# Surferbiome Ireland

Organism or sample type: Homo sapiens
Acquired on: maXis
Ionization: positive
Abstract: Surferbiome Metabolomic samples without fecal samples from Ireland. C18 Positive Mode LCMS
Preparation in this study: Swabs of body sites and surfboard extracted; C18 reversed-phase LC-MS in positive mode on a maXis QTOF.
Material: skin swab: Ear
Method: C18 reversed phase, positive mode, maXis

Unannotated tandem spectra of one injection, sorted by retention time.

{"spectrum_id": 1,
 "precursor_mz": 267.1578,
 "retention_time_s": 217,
 "mz": [267.1577, 137.0926, 121.0991, 165.0685, 137.0584, 145.0945, 101.0614, 191.1091, 199.0684, 120.0818, 183.1339, 133.1010, 185.1137, 207.0703, 207.1390, 206.1903, 113.0940, 189.1239],
 "intensity": [100, 23, 16, 12, 12, 11, 10, 10, 10, 10, 10, 9, 9, 9, 9, 9, 9, 9]}

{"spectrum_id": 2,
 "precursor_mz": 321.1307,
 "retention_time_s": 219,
 "mz": [321.1298, 190.1756, 123.0431, 121.0999, 141.0880, 226.1324, 109.0975, 132.1257, 247.1739, 107.0446, 137.9348, 179.1104, 301.2230, 131.0836, 245.1529, 95.0545, 159.1038, 165.1228],
 "intensity": [100, 59, 57, 44, 36, 36, 35, 35, 35, 33, 33, 33, 32, 32, 31, 31, 31, 30]}

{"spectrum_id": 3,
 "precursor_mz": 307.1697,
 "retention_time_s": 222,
 "mz": [307.1681, 131.0488, 107.0491, 251.2029, 132.0539, 213.1293, 147.1165, 173.0972, 153.0963, 225.2622, 215.0898, 231.1708, 273.1851, 95.0854, 135.1174, 125.0934, 171.1143, 173.1302],
 "intensity": [100, 81, 66, 55, 43, 41, 31, 31, 31, 30, 30, 30, 30, 30, 30, 29, 29, 29]}

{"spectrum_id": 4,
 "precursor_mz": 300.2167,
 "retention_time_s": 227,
 "mz": [95.0864, 223.1323, 181.0897, 300.2148, 165.1654, 184.0764, 281.1070, 167.1435, 243.1953, 133.0618, 107.0477, 257.1223, 76.0381, 147.0789, 238.1170, 111.0799, 112.0836, 137.1048],
 "intensity": [100, 95, 82, 77, 72, 67, 66, 63, 63, 61, 59, 59, 58, 55, 54, 53, 53, 53]}

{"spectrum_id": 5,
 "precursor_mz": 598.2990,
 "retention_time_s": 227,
 "mz": [184.0734, 598.3015, 177.1140, 595.3460, 235.1327, 580.3478, 596.3658, 595.3150, 185.0720, 86.0033, 115.0365, 101.0633, 93.0879, 411.2532, 127.1130, 422.6545, 596.2922, 148.0859],
 "intensity": [100, 53, 22, 20, 15, 15, 14, 12, 11, 10, 10, 10, 10, 10, 9, 9, 9, 9]}

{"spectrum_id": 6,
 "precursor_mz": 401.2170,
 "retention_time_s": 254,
 "mz": [401.2116, 365.2301, 155.1098, 241.0709, 163.1110, 317.1657, 237.0732, 211.1284, 366.2398, 369.2367, 97.1042, 383.2516, 307.1915, 139.0787, 212.1352, 227.1726, 186.0994, 284.1649],
 "intensity": [100, 88, 68, 61, 58, 55, 54, 54, 50, 48, 45, 45, 43, 42, 41, 41, 40, 40]}

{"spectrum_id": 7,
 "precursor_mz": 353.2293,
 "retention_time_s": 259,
 "mz": [353.2292, 235.1306, 191.0702, 351.2118, 175.1465, 317.2082, 268.1910, 251.2091, 193.1282, 175.1131, 209.1406, 237.1213, 261.1125, 332.0345, 212.9727, 181.1245, 137.1329, 194.1295],
 "intensity": [100, 26, 23, 22, 20, 20, 19, 17, 15, 15, 15, 14, 14, 14, 14, 14, 13, 13]}

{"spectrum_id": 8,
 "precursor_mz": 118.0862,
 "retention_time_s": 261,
 "mz": [118.0846, 118.3021, 118.1660],
 "intensity": [100, 9, 4]}

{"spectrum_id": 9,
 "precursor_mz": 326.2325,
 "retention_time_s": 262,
 "mz": [326.2282, 293.2038, 309.2029, 111.0811, 95.0854, 291.1560, 308.2217, 93.0687, 273.1882, 225.1539, 205.1172, 191.1059, 312.1095, 91.0527, 215.1759, 194.1600, 296.2567, 311.1855],
 "intensity": [100, 86, 66, 62, 56, 46, 46, 43, 41, 39, 38, 38, 37, 36, 36, 35, 34, 34]}

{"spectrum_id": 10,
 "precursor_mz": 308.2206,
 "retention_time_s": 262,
 "mz": [308.2183, 99.0432, 151.1104, 133.1008, 171.1038, 216.1493, 175.1552, 229.1152, 291.1969, 257.0746, 107.0836, 273.1357, 175.0789, 189.1188, 289.1423, 125.0684, 140.1050, 121.1013],
 "intensity": [100, 75, 51, 50, 49, 46, 44, 42, 41, 38, 37, 37, 36, 36, 36, 36, 35, 35]}

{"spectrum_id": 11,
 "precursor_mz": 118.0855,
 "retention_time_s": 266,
 "mz": [118.0856, 101.0206],
 "intensity": [100, 19]}

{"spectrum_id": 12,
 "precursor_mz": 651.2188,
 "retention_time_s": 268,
 "mz": [337.1060, 338.1086, 649.3948, 649.3534, 368.2431, 649.4064, 387.1991, 147.0813, 351.2120, 211.1085, 307.2123, 593.2142, 648.3951, 346.2614, 175.0763, 251.1239, 307.1879, 107.0835],
 "intensity": [100, 20, 11, 11, 9, 9, 9, 9, 9, 8, 7, 7, 7, 6, 6, 6, 6, 6]}

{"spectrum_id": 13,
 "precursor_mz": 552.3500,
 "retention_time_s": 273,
 "mz": [552.3525, 290.2059, 184.0726, 550.3245, 291.2129, 292.2209, 364.2587, 549.3592, 262.2212, 189.1122, 335.1793, 108.0448, 243.1152, 327.6732, 109.0611, 437.8978, 228.1202, 477.2416],
 "intensity": [100, 42, 33, 21, 19, 18, 18, 18, 18, 16, 16, 16, 16, 15, 15, 15, 14, 14]}

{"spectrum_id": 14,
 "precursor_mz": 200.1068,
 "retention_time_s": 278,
 "mz": [200.1087, 189.0450, 158.9608, 135.1173, 148.9580, 181.1619, 153.0913, 182.0991, 112.0731, 137.0955, 127.0816, 109.0549, 183.1714, 125.0618, 113.0665, 139.1279, 107.0671, 192.0523],
 "intensity": [100, 17, 15, 14, 14, 14, 13, 13, 12, 12, 12, 12, 11, 11, 11, 11, 9, 5]}

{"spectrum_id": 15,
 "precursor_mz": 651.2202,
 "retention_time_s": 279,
 "mz": [337.1059, 338.1072, 649.3581, 307.1498, 339.1103, 265.1432, 123.0780, 616.3375, 352.2085, 335.1873, 363.1806, 165.0671, 320.1891, 618.3490, 648.3878, 175.0790, 213.1078, 375.6848],
 "intensity": [100, 25, 10, 8, 7, 7, 7, 6, 6, 6, 6, 6, 6, 5, 5, 5, 5, 5]}

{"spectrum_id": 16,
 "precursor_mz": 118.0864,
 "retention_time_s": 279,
 "mz": [118.0867, 100.0210],
 "intensity": [100, 11]}

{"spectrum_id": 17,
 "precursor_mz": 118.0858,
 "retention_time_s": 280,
 "mz": [118.0863, 76.8132],
 "intensity": [100, 20]}

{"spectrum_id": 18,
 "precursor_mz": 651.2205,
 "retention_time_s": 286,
 "mz": [337.1047, 338.1090, 335.2181, 335.1880, 649.4026, 401.2188, 213.1093, 649.3527, 295.2146, 183.1340, 613.3156, 337.2352, 337.1593, 425.2198, 567.3054, 237.2226, 211.1357, 387.2382],
 "intensity": [100, 21, 13, 10, 9, 8, 8, 6, 6, 5, 5, 5, 5, 4, 4, 4, 4, 4]}

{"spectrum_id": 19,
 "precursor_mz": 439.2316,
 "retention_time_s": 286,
 "mz": [439.2335, 437.2618, 233.0771, 405.2614, 125.0620, 387.2115, 204.1546, 335.2264, 163.0369, 135.1176, 403.2072, 418.7087, 109.0634, 156.1068, 175.1107, 179.0840, 207.1134, 229.1426],
 "intensity": [100, 52, 46, 35, 28, 27, 26, 26, 24, 24, 24, 24, 24, 23, 23, 23, 22, 22]}

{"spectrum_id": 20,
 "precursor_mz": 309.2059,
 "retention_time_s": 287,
 "mz": [293.2104, 99.0460, 291.1971, 309.2036, 307.1910, 234.2043, 134.1051, 117.0688, 272.1689, 307.2140, 205.1185, 235.0568, 266.1120, 109.0675, 286.1221, 81.0694, 206.1418, 275.1569],
 "intensity": [100, 90, 88, 81, 69, 55, 51, 50, 49, 48, 48, 46, 46, 45, 44, 44, 43, 43]}

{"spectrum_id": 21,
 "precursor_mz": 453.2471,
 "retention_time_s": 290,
 "mz": [453.2456, 451.2643, 265.2149, 153.0892, 149.0579, 205.1586, 181.2105, 105.0693, 357.1676, 219.1087, 197.1159, 319.1733, 97.0985, 201.1524, 263.1664, 403.2821, 435.2417, 450.3277],
 "intensity": [100, 15, 13, 11, 11, 8, 7, 7, 7, 7, 7, 7, 7, 7, 7, 7, 7, 7]}

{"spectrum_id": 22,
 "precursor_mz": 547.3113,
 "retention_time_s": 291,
 "mz": [337.1062, 529.2969, 373.2280, 387.2001, 341.1948, 359.2112, 213.1121, 545.3052, 338.1076, 337.1524, 509.3018, 527.2661, 233.0824, 383.2047, 157.0902, 544.3497, 211.1292, 229.1607],
 "intensity": [100, 49, 30, 28, 26, 25, 25, 25, 22, 20, 18, 15, 15, 15, 14, 14, 14, 13]}

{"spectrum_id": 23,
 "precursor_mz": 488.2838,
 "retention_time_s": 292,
 "mz": [453.2436, 245.1385, 488.2815, 94.0765, 165.1325, 93.0708, 471.2603, 296.6783, 333.1407, 233.0837, 339.1394, 455.2588, 310.2096, 316.2924, 322.1774, 486.2909, 187.1125, 123.0451],
 "intensity": [100, 84, 74, 56, 53, 51, 49, 47, 47, 45, 45, 45, 44, 44, 44, 44, 43, 43]}

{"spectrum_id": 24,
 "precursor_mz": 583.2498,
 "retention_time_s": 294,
 "mz": [337.1048, 580.3472, 338.1037, 581.2900, 184.0703, 195.1350, 165.0913, 99.0413, 143.1092, 245.1380, 227.1272, 261.1192, 374.1683, 583.2463, 580.3149, 177.1286, 195.1085, 581.3575],
 "intensity": [100, 26, 23, 16, 13, 13, 12, 12, 11, 11, 10, 10, 10, 10, 9, 9, 7, 7]}

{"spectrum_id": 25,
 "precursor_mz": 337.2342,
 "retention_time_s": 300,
 "mz": [337.2371, 321.1713, 155.1084, 215.1217, 171.1193, 149.0987, 220.9450, 97.1021, 263.2269, 276.1674, 157.1215, 101.0693, 112.1467, 274.2207, 246.0591, 250.1419, 246.1371, 256.8131],
 "intensity": [100, 19, 19, 19, 17, 17, 17, 15, 15, 15, 15, 14, 14, 14, 14, 14, 14, 14]}

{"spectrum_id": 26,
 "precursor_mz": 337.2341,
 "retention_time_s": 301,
 "mz": [337.2347, 335.2146, 319.2148, 293.2124, 303.1873, 335.3275, 79.0541, 89.0587, 147.0668, 182.0779, 180.1412, 254.1664, 223.0566, 232.0882, 301.1797, 109.1047, 167.0714, 177.9972],
 "intensity": [100, 32, 20, 18, 17, 15, 13, 13, 13, 12, 12, 12, 12, 12, 12, 12, 12, 11]}

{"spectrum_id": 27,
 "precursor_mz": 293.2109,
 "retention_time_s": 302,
 "mz": [239.2009, 275.1980, 284.8855, 177.1364, 185.8335, 153.0912, 151.1100, 163.1482, 233.1039, 291.1229, 134.1025, 215.1479, 148.1197, 165.0861, 272.1279, 109.1088, 151.0663, 99.0787],
 "intensity": [100, 81, 62, 59, 58, 55, 54, 54, 53, 52, 50, 50, 49, 49, 48, 47, 47, 46]}

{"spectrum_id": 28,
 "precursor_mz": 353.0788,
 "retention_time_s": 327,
 "mz": [353.0805, 291.2249, 95.0816, 351.1888, 115.1090, 123.0426, 175.1308, 184.0765, 149.0589, 103.0797, 99.0432, 101.0534, 155.0974, 209.1521, 247.1362, 95.0951, 253.1377, 113.0602],
 "intensity": [100, 13, 13, 13, 12, 12, 12, 12, 11, 11, 11, 11, 11, 11, 10, 10, 10, 10]}

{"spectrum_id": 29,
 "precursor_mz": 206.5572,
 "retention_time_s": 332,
 "mz": [105.0326, 160.9927, 195.0504, 191.1335, 195.0225, 186.1131, 196.9510, 94.0629, 204.0538, 180.0028, 187.0634, 194.9753, 107.0857, 161.1362, 179.0706, 187.1178, 127.0840, 182.9726],
 "intensity": [100, 42, 40, 34, 32, 28, 28, 27, 27, 27, 26, 25, 21, 21, 21, 21, 20, 20]}

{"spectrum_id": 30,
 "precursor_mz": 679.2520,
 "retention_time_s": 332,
 "mz": [365.1382, 337.1048, 366.1384, 338.1096, 677.3898, 243.0938, 367.2087, 677.4424, 365.1805, 149.0594, 223.1304, 623.4482, 227.1478, 676.3895, 367.1382, 676.4742, 404.9571, 641.3622],
 "intensity": [100, 51, 22, 12, 8, 8, 8, 7, 6, 6, 5, 5, 5, 5, 4, 4, 4, 4]}

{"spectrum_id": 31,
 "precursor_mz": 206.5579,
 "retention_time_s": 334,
 "mz": [105.0331, 179.0025, 113.0687, 197.0431, 91.0604, 127.9392, 195.0475, 89.0495, 121.1034, 139.9734, 189.1654, 188.1416, 197.0152, 161.0027, 166.0968, 160.0983, 201.8632, 189.1135],
 "intensity": [100, 52, 34, 33, 31, 31, 31, 30, 29, 26, 26, 24, 24, 21, 18, 16, 12, 11]}

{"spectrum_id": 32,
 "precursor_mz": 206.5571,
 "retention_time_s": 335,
 "mz": [105.0327, 160.9925, 204.1175, 195.0530, 178.9987, 106.0340, 123.0846, 165.1119, 197.0123, 189.0889, 195.1002, 189.1080, 97.1003, 149.0771, 204.0493, 195.0724],
 "intensity": [100, 60, 54, 50, 46, 43, 43, 42, 41, 38, 37, 35, 31, 30, 13, 9]}

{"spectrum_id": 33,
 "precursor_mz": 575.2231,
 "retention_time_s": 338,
 "mz": [337.1056, 261.1087, 573.3309, 227.1286, 542.3389, 338.1048, 223.1347, 385.2598, 537.3414, 163.0731, 245.1379, 416.2588, 165.0888, 333.2005, 554.3403, 338.1698, 337.2381, 558.3763],
 "intensity": [100, 39, 17, 14, 10, 10, 9, 9, 9, 9, 9, 9, 8, 8, 8, 8, 8, 7]}

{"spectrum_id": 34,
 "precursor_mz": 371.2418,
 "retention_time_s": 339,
 "mz": [149.0590, 369.2591, 371.2440, 144.1016, 85.0263, 195.1862, 224.0912, 171.1022, 211.1606, 279.7489, 233.1192, 337.2769, 341.1662, 352.2475, 105.0353, 147.0765, 226.0863, 143.1091],
 "intensity": [100, 98, 88, 60, 48, 47, 46, 46, 46, 43, 42, 41, 41, 40, 40, 40, 38, 37]}

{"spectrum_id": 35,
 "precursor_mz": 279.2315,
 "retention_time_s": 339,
 "mz": [279.2349, 127.1080, 243.2207, 260.2150, 108.0918, 97.0689, 99.0788, 173.1510, 137.1337, 161.1310, 97.0998, 187.1489, 81.0711, 126.9921, 151.1552, 151.9228, 153.1268, 263.2293],
 "intensity": [100, 54, 53, 47, 44, 43, 43, 43, 42, 41, 40, 39, 39, 38, 38, 38, 38, 38]}

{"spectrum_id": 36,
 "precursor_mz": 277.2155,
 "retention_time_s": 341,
 "mz": [277.2146, 121.0990, 121.0662, 128.1618, 213.1613, 153.0913, 241.2024, 218.1089, 109.1006, 155.0797, 133.1040, 138.1286, 205.0955, 243.2114, 175.1079, 150.1517, 203.0878, 223.2172],
 "intensity": [100, 57, 54, 53, 53, 52, 50, 45, 43, 43, 42, 41, 40, 38, 36, 35, 35, 35]}

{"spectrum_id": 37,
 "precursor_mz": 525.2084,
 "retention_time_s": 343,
 "mz": [525.2122, 305.0975, 403.1778, 523.3190, 261.1105, 109.1048, 186.1373, 523.3643, 489.2847, 509.3123, 200.9969, 273.1455, 487.3463, 337.1059, 449.1856, 283.2039, 409.1234, 489.4167],
 "intensity": [100, 17, 11, 8, 8, 8, 8, 8, 7, 7, 7, 7, 7, 7, 7, 6, 6, 6]}

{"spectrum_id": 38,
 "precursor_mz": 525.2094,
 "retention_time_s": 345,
 "mz": [525.2106, 261.1104, 305.1082, 409.1267, 523.3846, 523.2767, 147.0813, 507.3451, 193.1199, 261.1574, 522.3404, 410.1212, 231.1446, 403.1664, 168.1421, 168.1035, 223.1241, 93.0706],
 "intensity": [100, 19, 17, 14, 11, 10, 10, 9, 9, 8, 8, 8, 8, 7, 7, 7, 7, 7]}

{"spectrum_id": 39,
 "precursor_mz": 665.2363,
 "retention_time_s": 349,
 "mz": [351.1197, 337.1057, 352.1225, 353.0801, 663.4196, 338.1053, 353.1217, 337.1798, 663.3264, 419.3310, 351.2090, 269.1035, 337.2337, 106.9767, 401.2148, 354.1119, 251.1336, 213.0570],
 "intensity": [100, 78, 25, 16, 13, 12, 8, 6, 4, 4, 4, 4, 4, 4, 4, 4, 4, 4]}

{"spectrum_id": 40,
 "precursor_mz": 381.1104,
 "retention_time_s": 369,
 "mz": [381.1097, 362.2983, 131.0564, 361.2473, 338.2429, 98.0665, 265.2113, 127.0729, 83.0483, 245.0814, 105.0342, 296.1921, 365.2684, 85.0970, 149.0601, 185.0840, 379.1964, 182.1212],
 "intensity": [100, 15, 15, 14, 14, 13, 13, 13, 13, 12, 12, 12, 12, 12, 12, 12, 12, 11]}

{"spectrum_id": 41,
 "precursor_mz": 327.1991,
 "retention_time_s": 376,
 "mz": [327.2036, 85.1006, 199.0468, 107.0877, 167.0177, 193.1614, 179.0864, 247.1956, 106.0473, 125.1241, 153.0922, 155.1445, 224.1626, 219.0670, 131.0836, 119.0818, 225.1280, 112.0795],
 "intensity": [100, 86, 83, 78, 78, 73, 71, 71, 68, 68, 68, 68, 67, 66, 64, 63, 62, 61]}

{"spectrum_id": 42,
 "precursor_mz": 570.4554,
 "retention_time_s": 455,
 "mz": [570.4628, 553.4301, 555.4289, 554.4378, 568.4160, 271.2592, 197.1157, 283.1674, 161.0933, 567.3790, 568.4536, 313.2768, 281.2087, 299.1999, 191.1116, 199.1207, 247.1427, 224.1730],
 "intensity": [100, 40, 36, 34, 33, 27, 27, 26, 23, 22, 21, 20, 19, 19, 19, 19, 19, 18]}

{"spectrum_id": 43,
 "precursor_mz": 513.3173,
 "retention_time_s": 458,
 "mz": [513.3185, 511.3526, 89.0595, 510.3931, 377.2621, 177.1101, 257.2436, 217.1630, 83.0501, 217.1119, 272.1806, 309.2808, 408.8020, 295.2210, 263.1787, 279.2239, 448.2326, 479.3720],
 "intensity": [100, 19, 12, 9, 8, 8, 8, 8, 7, 7, 7, 7, 7, 7, 7, 7, 7, 7]}

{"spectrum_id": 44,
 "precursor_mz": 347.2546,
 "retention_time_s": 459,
 "mz": [347.2561, 333.3000, 345.2476, 271.2597, 97.0983, 311.2075, 188.7745, 253.2479, 122.0941, 206.1415, 257.2116, 329.3017, 165.1679, 189.1215, 253.1756, 184.1439, 218.8610, 311.3092],
 "intensity": [100, 14, 12, 9, 9, 7, 7, 7, 7, 7, 7, 7, 7, 6, 6, 6, 6, 6]}

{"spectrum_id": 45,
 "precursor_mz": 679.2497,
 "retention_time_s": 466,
 "mz": [337.1049, 365.1355, 366.1399, 338.1095, 309.2866, 337.1482, 368.1414, 507.4018, 677.4615, 188.0976, 381.3012, 143.1137, 337.2742, 121.0737, 505.3369, 99.0866, 361.2428, 251.1821],
 "intensity": [100, 97, 21, 12, 11, 5, 5, 5, 5, 5, 5, 4, 4, 4, 4, 4, 4, 4]}

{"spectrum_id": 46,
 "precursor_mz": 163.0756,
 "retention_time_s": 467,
 "mz": [163.0775, 148.0908, 120.0687, 122.0568, 105.0332, 153.0028],
 "intensity": [100, 30, 24, 23, 21, 20]}

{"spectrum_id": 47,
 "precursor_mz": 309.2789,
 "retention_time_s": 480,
 "mz": [273.2638, 97.1001, 291.2696, 309.2815, 105.0740, 270.1706, 129.0929, 151.1153, 140.1120, 143.1048, 99.0808, 112.1173, 199.1716, 164.9866, 167.1460, 235.1723, 235.2394, 161.1284],
 "intensity": [100, 87, 85, 81, 61, 60, 58, 57, 57, 57, 56, 53, 53, 53, 50, 50, 50, 47]}

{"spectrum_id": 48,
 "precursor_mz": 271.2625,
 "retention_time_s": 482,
 "mz": [271.2609, 135.1151, 175.1631, 89.0588, 125.1285, 97.0748, 211.0971, 221.1018, 255.1183, 254.0969, 237.1366, 225.0921, 251.1649, 124.0812, 146.0082],
 "intensity": [100, 36, 24, 22, 21, 16, 16, 16, 15, 15, 14, 13, 12, 4, 2]}

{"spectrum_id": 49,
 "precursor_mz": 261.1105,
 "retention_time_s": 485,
 "mz": [261.1104, 221.1994, 183.1339, 184.0982, 209.1579, 225.1430, 111.0800, 228.1205, 169.0792],
 "intensity": [100, 31, 27, 23, 21, 19, 17, 15, 9]}

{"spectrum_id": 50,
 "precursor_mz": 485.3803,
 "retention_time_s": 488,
 "mz": [485.3811, 483.3413, 482.3960, 466.3822, 222.0545, 125.0951, 209.1031, 438.3347, 177.1338, 97.0983, 229.0550, 379.7914, 237.2253, 105.0670, 150.8100, 211.1316, 141.0831, 308.6879],
 "intensity": [100, 48, 19, 16, 13, 13, 13, 13, 12, 12, 12, 12, 12, 11, 11, 11, 11, 11]}

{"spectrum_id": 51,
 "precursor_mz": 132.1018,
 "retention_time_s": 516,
 "mz": [132.1015, 86.0968],
 "intensity": [100, 28]}

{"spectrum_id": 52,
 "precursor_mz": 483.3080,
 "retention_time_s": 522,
 "mz": [483.3075, 465.3773, 283.1775, 466.3809, 157.1192, 113.0919, 177.1192, 159.0286, 380.2489, 481.3153, 437.4158, 103.0374, 481.2717, 401.1419, 110.0579, 151.1497, 200.1187, 309.2821],
 "intensity": [100, 30, 15, 11, 9, 9, 8, 8, 8, 8, 8, 8, 8, 8, 7, 7, 7, 7]}

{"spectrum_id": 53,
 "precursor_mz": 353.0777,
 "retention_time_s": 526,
 "mz": [351.2144, 183.2064, 215.0285, 157.0194, 349.3471, 199.1748, 281.0370, 151.0982, 89.0569, 336.3004, 243.0749, 282.2413, 335.3168, 351.3228, 221.0307, 333.2343, 335.1749, 319.2328],
 "intensity": [100, 90, 82, 79, 78, 74, 74, 70, 65, 65, 61, 61, 61, 60, 59, 51, 46, 45]}

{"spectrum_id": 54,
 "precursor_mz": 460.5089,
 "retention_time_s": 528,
 "mz": [135.1460, 203.2231, 147.1464, 149.1638, 245.2780, 93.0898, 201.2090, 165.1586, 175.1901, 125.1226, 443.4911, 458.4423, 133.1278, 121.1253, 425.4572, 259.2134, 163.1803, 239.2384],
 "intensity": [100, 86, 81, 76, 68, 67, 62, 62, 60, 57, 55, 51, 50, 49, 48, 43, 42, 41]}

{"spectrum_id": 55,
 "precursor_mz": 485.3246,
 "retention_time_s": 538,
 "mz": [485.3252, 466.3851, 482.3982, 284.2658, 465.4478, 442.2939, 137.0981, 465.3764, 149.0190, 265.2740, 229.1847, 357.3138, 483.8029, 245.1625, 483.3999, 190.9303, 123.1178, 133.0896],
 "intensity": [100, 4, 2, 2, 2, 2, 2, 2, 2, 2, 2, 2, 2, 2, 2, 2, 2, 2]}

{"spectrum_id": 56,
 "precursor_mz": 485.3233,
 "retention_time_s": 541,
 "mz": [485.3241, 466.3855, 225.1846, 483.3985, 465.3707, 482.3893, 337.1066, 117.0945, 483.2752, 89.0664, 148.1150, 398.3835, 356.3333, 455.3605, 163.0722, 227.1547, 133.0871, 168.1473],
 "intensity": [100, 9, 7, 7, 7, 5, 5, 5, 4, 4, 4, 4, 4, 4, 4, 4, 4, 4]}

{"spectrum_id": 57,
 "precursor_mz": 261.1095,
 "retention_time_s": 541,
 "mz": [225.1488, 155.1049, 172.1142, 243.1649, 227.1307, 111.1135, 192.8604, 192.0854, 237.1244, 185.9909, 245.1248, 242.1710, 209.1521, 207.0960, 198.9562, 167.1050, 90.9712],
 "intensity": [100, 65, 59, 56, 54, 53, 52, 50, 44, 42, 42, 39, 37, 36, 34, 30, 17]}

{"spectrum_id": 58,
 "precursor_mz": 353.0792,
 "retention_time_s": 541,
 "mz": [351.2133, 113.1003, 338.8388, 353.0750, 286.9832, 334.2974, 333.2091, 151.0977, 181.1914, 216.9216, 124.0812, 226.9600, 140.0674, 311.1656, 351.2464, 188.1169, 133.9761, 335.3170],
 "intensity": [100, 37, 34, 32, 31, 31, 29, 28, 28, 27, 25, 25, 24, 23, 23, 22, 20, 20]}

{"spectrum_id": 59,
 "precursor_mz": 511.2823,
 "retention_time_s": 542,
 "mz": [142.9389, 511.2818, 365.1379, 509.4055, 144.9380, 160.9527, 120.9570, 209.1149, 142.8763, 213.2196, 366.1324, 191.1803, 135.1175, 504.5725, 509.2404, 229.1546, 377.1815, 142.9677],
 "intensity": [100, 25, 15, 13, 11, 9, 9, 9, 8, 8, 8, 7, 7, 7, 7, 7, 7, 6]}

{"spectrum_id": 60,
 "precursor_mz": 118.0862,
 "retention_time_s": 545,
 "mz": [118.0874, 118.1187, 117.0754],
 "intensity": [100, 52, 33]}

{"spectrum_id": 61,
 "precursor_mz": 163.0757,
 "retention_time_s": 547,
 "mz": [105.0334, 163.0718, 136.1291, 123.0935, 107.0569, 146.0780, 146.0611, 134.9604],
 "intensity": [100, 71, 34, 24, 22, 16, 7, 3]}

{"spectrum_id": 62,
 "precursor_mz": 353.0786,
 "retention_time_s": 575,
 "mz": [351.2156, 351.1154, 353.0821, 103.0739, 178.0404, 314.2916, 285.1283, 100.1226, 335.2886, 283.1848, 269.1662, 317.2411, 270.1683, 95.0508, 293.1422, 226.9628, 134.0823, 294.1505],
 "intensity": [100, 59, 54, 43, 35, 34, 33, 32, 31, 28, 26, 26, 25, 24, 24, 24, 23, 23]}

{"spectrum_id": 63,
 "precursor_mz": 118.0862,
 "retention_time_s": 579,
 "mz": [118.0866, 118.1235, 117.0706, 118.0621],
 "intensity": [100, 33, 28, 19]}

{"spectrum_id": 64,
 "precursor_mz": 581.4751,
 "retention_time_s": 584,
 "mz": [581.4761, 579.4762, 228.2037, 267.1592, 229.2048, 337.1060, 578.5051, 323.2563, 579.8731, 242.2825, 268.1559, 141.1636, 191.0126, 227.2237, 378.2874, 195.1502, 227.1969, 567.4612],
 "intensity": [100, 5, 4, 3, 2, 2, 2, 2, 2, 2, 2, 2, 2, 2, 2, 2, 2, 2]}

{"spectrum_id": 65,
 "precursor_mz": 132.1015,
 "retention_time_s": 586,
 "mz": [132.1014, 86.0969],
 "intensity": [100, 57]}

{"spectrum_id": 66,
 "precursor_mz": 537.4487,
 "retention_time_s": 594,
 "mz": [537.4487, 282.2799, 535.5117, 90.9750, 109.1257, 241.2718, 220.0923, 337.1137, 129.0727, 222.9680, 269.1265, 477.2466, 211.1550, 403.2230, 203.1276, 194.9948, 216.9159, 281.2979],
 "intensity": [100, 11, 6, 5, 5, 4, 4, 4, 4, 4, 4, 4, 4, 4, 4, 4, 4, 4]}

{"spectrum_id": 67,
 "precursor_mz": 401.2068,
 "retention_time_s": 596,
 "mz": [399.3084, 399.2412, 151.1004, 255.1241, 208.9447, 385.2218, 103.8640, 341.1215, 162.0480, 184.8889, 208.0234, 327.1978, 206.8954, 360.1816, 242.9320, 109.0963, 361.1895, 349.8224],
 "intensity": [100, 27, 24, 24, 23, 22, 21, 21, 20, 19, 18, 18, 17, 17, 16, 16, 16, 13]}

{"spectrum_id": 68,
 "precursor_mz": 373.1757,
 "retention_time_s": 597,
 "mz": [271.1663, 158.9631, 149.0574, 112.0456, 272.1671, 226.9505, 313.1741, 202.0832, 314.1705, 306.9055, 234.0370, 259.0989, 227.0765, 273.1683, 371.2511, 214.1082, 262.9012, 314.1951],
 "intensity": [100, 69, 66, 58, 53, 51, 50, 49, 49, 48, 47, 43, 42, 42, 41, 40, 40, 40]}

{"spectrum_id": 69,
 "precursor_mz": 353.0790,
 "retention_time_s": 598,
 "mz": [353.0770, 230.1384, 216.9256, 235.1207, 231.1506, 125.0952, 213.1094, 158.9609, 244.9880, 326.8789, 229.0642, 205.0159, 191.0950, 299.9224, 226.9481, 287.9001, 271.1454, 282.1715],
 "intensity": [100, 31, 27, 23, 21, 20, 19, 19, 18, 18, 17, 17, 16, 16, 16, 16, 15, 15]}

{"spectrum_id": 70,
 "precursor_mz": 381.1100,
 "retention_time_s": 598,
 "mz": [381.1100, 296.1989, 174.9055, 252.8755, 211.1636, 133.0872, 268.9079, 178.1116, 324.4038, 320.1750, 250.9327, 379.1876, 364.2456, 176.0272, 176.8960, 252.9766, 196.9175, 198.0209],
 "intensity": [100, 42, 36, 36, 33, 31, 31, 29, 27, 27, 26, 26, 25, 25, 24, 24, 23, 23]}

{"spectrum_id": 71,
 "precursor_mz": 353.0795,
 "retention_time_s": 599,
 "mz": [353.0836, 351.2108, 219.2673, 289.8632, 313.2048, 244.1208, 351.0477, 89.0627, 286.9701, 301.9190, 282.8766, 174.0208, 289.2239, 307.8646, 329.0894, 332.2196, 227.1279, 351.2563],
 "intensity": [100, 76, 52, 48, 42, 41, 39, 37, 37, 36, 36, 34, 31, 31, 30, 30, 28, 27]}

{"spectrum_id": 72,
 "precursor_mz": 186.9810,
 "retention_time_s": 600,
 "mz": [145.9540, 163.9648, 162.9666, 116.9532, 163.0064, 117.9646, 181.9979, 144.9534, 181.9741, 161.9700, 144.9806, 173.9709, 134.9631, 119.9764, 99.0552, 142.9935, 76.9301, 100.9696],
 "intensity": [100, 78, 73, 51, 47, 44, 44, 40, 39, 38, 36, 36, 35, 34, 31, 30, 28, 28]}

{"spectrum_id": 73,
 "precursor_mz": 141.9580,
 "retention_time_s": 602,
 "mz": [113.9623, 114.9661, 97.9702, 97.0591, 102.9747, 88.9313, 82.0279, 105.9306, 128.9506, 135.9736, 83.9291, 131.9762, 95.0873],
 "intensity": [100, 72, 67, 63, 61, 58, 54, 53, 51, 51, 49, 46, 44]}

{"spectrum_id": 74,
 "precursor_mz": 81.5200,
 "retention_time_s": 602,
 "mz": [79.0178],
 "intensity": [100]}
